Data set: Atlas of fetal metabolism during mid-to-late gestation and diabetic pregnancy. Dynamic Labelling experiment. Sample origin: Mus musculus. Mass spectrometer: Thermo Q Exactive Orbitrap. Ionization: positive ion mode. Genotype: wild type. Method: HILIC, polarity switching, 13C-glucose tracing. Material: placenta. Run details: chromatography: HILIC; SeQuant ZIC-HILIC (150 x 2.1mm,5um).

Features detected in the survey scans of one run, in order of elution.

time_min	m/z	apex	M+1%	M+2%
7.39	184.937	1.4e4	-	-
7.39	122.096	1.1e4	-	-
7.44	198.052	6.6e4	-	-
7.44	160.967	4.8e4	-	-
7.44	198.922	4.6e4	-	-
7.44	238.044	4.5e4	-	-
7.44	313.007	4.5e4	-	-
7.44	384.113	4.0e4	-	-
7.44	276.000	2.7e4	-	-
7.44	245.112	2.4e4	-	-
7.44	227.113	2.3e4	-	-
7.44	350.963	2.3e4	-	-
7.44	249.107	2.1e4	-	-
7.44	425.043	2.0e4	-	-
7.44	222.112	1.0e4	-	-
7.44	164.954	8.7e3	-	-
7.49	243.980	7.0e4	-	-
7.49	113.000	4.9e4	-	-
7.49	100.022	3.1e4	-	-
7.49	147.089	2.5e4	-	-
7.49	128.082	2.2e4	-	-
7.49	186.123	1.9e4	-	-
7.49	184.091	1.5e4	-	-
7.49	184.103	1.4e4	-	-
7.49	149.037	1.3e4	-	-
7.49	285.118	1.0e4	-	-
7.49	140.917	9.3e3	-	-
7.49	280.263	7.6e3	-	-
7.49	332.160	5.3e3	-	-
7.55	184.086	3.0e4	-	-
7.55	340.018	1.7e4	-	-
7.55	372.140	1.6e4	-	-
7.55	148.022	1.5e4	-	-
7.55	288.006	1.1e4	-	-
7.55	228.006	1.0e4	-	-
7.55	463.133	7.9e3	-	-
7.55	166.063	6.9e3	-	-
7.60	433.115	6.7e4	-	-
7.60	395.160	5.4e4	14	-
7.60	461.137	5.2e4	-	-
7.60	244.010	5.0e4	-	-
7.60	106.086	3.5e4	-	-
7.60	299.976	2.4e4	-	-
7.60	112.108	2.0e4	-	-
7.60	128.070	1.6e4	-	-
7.60	405.093	1.6e4	-	-
7.60	425.107	1.4e4	-	-
7.60	158.117	1.3e4	-	-
7.60	163.079	1.2e4	-	-
7.60	117.066	1.0e4	-	-
7.60	230.247	9.2e3	-	-
7.60	150.076	8.2e3	-	-
7.60	80.050	8.0e3	-	-
7.60	304.161	6.9e3	-	-
7.60	143.081	6.0e3	-	-
7.60	127.075	5.9e3	-	-
7.66	205.081	5.3e4	-	-
7.66	203.047	3.4e4	-	-
7.66	374.094	3.3e4	-	-
7.66	252.062	3.1e4	-	-
7.66	161.128	2.6e4	-	-
7.66	184.057	2.5e4	-	-
7.66	140.010	2.1e4	-	-
7.66	164.091	2.0e4	-	-
7.66	195.002	2.0e4	-	-
7.66	120.102	1.5e4	-	-
7.66	482.195	1.4e4	-	-
7.66	358.120	1.3e4	-	-
7.66	228.036	1.3e4	-	-
7.66	272.170	1.3e4	-	-
7.66	284.002	1.0e4	-	-
7.66	158.165	9.9e3	-	-
7.66	112.896	9.9e3	-	-
7.66	102.128	6.8e3	-	-
7.66	113.118	6.4e3	-	-
7.71	158.044	6.7e4	-	-
7.71	238.091	3.7e4	-	-
7.71	276.047	2.3e4	-	-
7.71	673.348	8.5e3	-	-
7.71	187.018	7.9e3	-	-
7.71	169.085	7.4e3	-	-
7.71	110.097	7.3e3	-	-
7.71	256.262	6.5e3	-	-
7.71	166.107	6.3e3	-	-
7.77	527.068	7.3e4	16	-
7.77	113.071	7.2e4	-	-
7.77	198.084	3.2e4	-	-
7.77	335.062	3.0e4	-	-
7.77	191.066	3.0e4	-	-
7.77	115.087	2.7e4	-	-
7.77	114.055	2.0e4	-	-
7.77	361.181	2.0e4	-	-
7.77	282.839	2.0e4	-	-
7.77	565.024	1.9e4	-	-
7.77	255.064	1.8e4	-	-
7.77	200.893	1.6e4	-	-
7.77	145.060	1.4e4	-	-
7.77	582.058	1.3e4	-	-
7.77	113.109	1.2e4	-	-
7.77	598.032	1.2e4	-	-
7.77	146.925	1.2e4	-	-
7.77	141.065	1.0e4	-	-
7.77	130.097	8.7e3	-	-
7.77	136.075	8.1e3	-	-
7.82	511.094	8.5e4	-	-
7.82	203.113	6.3e4	-	-
7.82	175.107	5.9e4	-	-
7.82	205.999	4.4e4	-	-
7.82	264.039	4.3e4	-	-
7.82	212.084	3.9e4	-	-
7.82	118.055	3.4e4	-	-
7.82	245.060	3.1e4	-	-
7.82	378.070	3.1e4	-	-
7.82	549.050	3.0e4	-	-
7.82	190.025	2.8e4	-	-
7.82	360.059	2.4e4	-	-
7.82	135.022	2.0e4	-	-
7.82	533.076	2.0e4	-	-
7.82	116.143	1.7e4	-	-
7.82	266.865	1.6e4	-	-
7.82	308.063	1.6e4	-	-
7.82	87.079	1.3e4	-	-
7.82	322.831	1.0e4	-	-
7.82	462.141	8.6e3	-	-
7.82	86.072	8.0e3	-	-
7.88	278.124	8.5e4	15	-
7.88	97.029	8.5e4	-	-
7.88	118.056	5.5e4	-	-
7.88	118.064	4.8e4	-	-
7.88	347.023	3.6e4	-	-
7.88	362.997	2.8e4	-	-
7.88	147.030	2.6e4	-	-
7.88	282.117	2.4e4	-	-
7.88	213.015	2.4e4	-	-
7.88	241.048	7.8e3	-	-
7.88	249.063	7.3e3	-	-
7.88	112.117	6.9e3	-	-
7.94	216.014	5.8e4	-	-
7.94	128.953	4.6e4	-	-
7.94	100.051	3.5e4	-	-
7.94	189.098	3.1e4	-	-
7.94	249.998	3.0e4	-	-
7.94	152.022	2.7e4	-	-
7.94	134.081	2.4e4	-	-
7.94	284.052	2.4e4	-	-
7.94	231.987	2.3e4	-	-
7.94	156.016	2.3e4	-	-
7.94	136.048	2.1e4	-	-
7.94	112.108	2.0e4	-	-
7.94	72.056	1.9e4	-	-
7.94	73.040	1.9e4	-	-
7.94	234.024	1.8e4	-	-
7.94	546.200	1.7e4	-	-
7.94	163.060	1.6e4	-	-
7.94	279.047	1.5e4	-	-
7.94	112.109	1.5e4	-	-
7.94	257.041	1.4e4	-	-
7.94	320.073	1.3e4	-	-
7.94	250.064	1.2e4	-	-
7.94	213.039	8.5e3	-	-
7.99	646.042	8.3e4	-	-
7.99	405.008	6.5e4	-	-
7.99	584.156	6.4e4	23	-
7.99	168.065	4.3e4	-	-
7.99	668.024	4.2e4	-	-
7.99	218.149	3.9e4	-	-
7.99	652.049	3.6e4	-	-
7.99	239.031	3.5e4	-	-
7.99	246.155	3.1e4	-	-
7.99	123.044	2.5e4	-	-
7.99	139.058	2.2e4	-	-
7.99	457.167	2.0e4	-	-
7.99	466.130	2.0e4	-	-
7.99	614.106	1.9e4	-	-
7.99	126.055	1.9e4	-	-
7.99	250.037	1.6e4	-	-
7.99	210.106	1.4e4	-	-
7.99	422.034	1.3e4	-	-
7.99	426.989	1.3e4	-	-
7.99	445.163	1.3e4	-	-
7.99	207.096	1.3e4	-	-
7.99	127.039	1.0e4	-	-
7.99	306.047	1.0e4	-	-
7.99	124.039	7.3e3	-	-
7.99	202.089	7.0e3	-	-
7.99	374.120	6.5e3	-	-
8.05	144.065	5.7e4	-	-
8.05	223.945	3.6e4	-	-
8.05	250.039	1.5e4	-	-
8.05	246.079	1.2e4	-	-
8.05	393.118	1.1e4	-	-
8.05	96.045	7.3e3	-	-
8.05	111.044	6.9e3	-	-
8.05	613.102	6.5e3	-	-
8.05	329.004	5.2e3	-	-
8.11	201.964	7.8e4	-	-
8.11	207.971	3.6e4	-	-
8.11	353.060	3.3e4	-	-
8.11	342.982	2.0e4	-	-
8.11	217.937	2.0e4	-	-
